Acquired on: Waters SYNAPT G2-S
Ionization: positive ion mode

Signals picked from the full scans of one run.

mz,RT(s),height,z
423.158,607,2.8e2,-
613.172,608,4.9e2,-
359.234,608,4.6e2,-
361.135,608,3.8e2,-
516.534,608,3.3e2,-
388.119,608,2.8e2,-
550.245,608,2.8e2,-
556.432,609,5.1e2,-
253.043,609,3.8e2,-
488.312,609,3.3e2,-
185.060,610,4.5e2,-
506.208,610,3.4e2,-
460.470,610,3.2e2,-
613.181,610,3.1e2,-
432.153,610,2.9e2,-
294.070,611,5.8e2,-
377.095,611,4.4e2,-
263.053,612,5.1e2,-
532.233,612,4.7e2,-
285.328,612,4.1e2,-
643.263,612,3.9e2,-
361.087,612,3.7e2,-
306.043,612,3.2e2,-
283.085,613,4.3e2,-
169.048,613,4.1e2,-
528.504,613,3.2e2,-
352.103,613,3.2e2,-
305.060,615,4.8e2,-
319.128,615,4.0e2,-
308.183,615,2.8e2,-
348.082,616,4.5e2,-
318.093,616,3.3e2,-
799.236,616,2.8e2,-
556.237,616,2.7e2,-
404.204,617,3.4e2,-
347.310,617,3.4e2,-
764.619,618,5.0e2,-
335.136,618,4.7e2,-
838.222,619,2.8e2,-
530.520,620,4.4e2,-
816.377,620,2.9e2,-
772.346,621,3.7e2,-
612.164,621,3.3e2,-
432.102,621,3.3e2,-
741.299,622,4.2e2,-
352.117,623,5.6e2,-
226.142,623,3.9e2,-
460.471,623,3.0e2,-
302.042,623,2.9e2,-
393.241,625,4.9e2,-
349.132,625,3.9e2,-
290.065,625,3.7e2,-
230.136,625,3.1e2,-
570.449,625,2.9e2,-
283.082,626,4.2e2,-
670.261,626,3.4e2,-
556.231,626,3.1e2,-
415.030,626,3.0e2,-
416.127,626,2.9e2,-
122.058,626,2.8e2,-
295.169,627,5.1e2,-
644.485,627,4.0e2,-
361.138,627,3.6e2,-
133.062,627,3.1e2,-
745.349,627,2.9e2,-
276.104,628,4.7e2,-
300.212,628,4.0e2,-
260.089,628,3.4e2,-
374.335,628,3.3e2,-
210.108,628,2.8e2,-
305.111,628,2.8e2,-
738.612,629,4.7e2,-
455.140,629,3.7e2,-
361.132,629,3.6e2,-
280.114,629,3.4e2,-
408.180,629,3.3e2,-
630.271,631,3.6e2,-
361.068,631,3.6e2,-
163.073,631,3.4e2,-
482.397,631,3.3e2,-
366.405,631,2.9e2,-
615.200,632,5.0e2,-
170.126,632,4.6e2,-
294.071,632,3.7e2,-
837.225,632,2.9e2,-
472.164,633,5.1e2,-
230.247,633,4.9e2,-
399.353,633,4.7e2,-
422.187,633,4.2e2,-
395.188,633,3.8e2,-
268.100,633,3.3e2,-
349.325,633,2.8e2,-
526.423,634,4.0e2,-
588.201,634,3.4e2,-
364.137,635,4.8e2,-
458.155,635,3.9e2,-
333.056,635,3.4e2,-
226.141,635,3.0e2,-
473.338,635,2.9e2,-
180.061,635,2.7e2,-
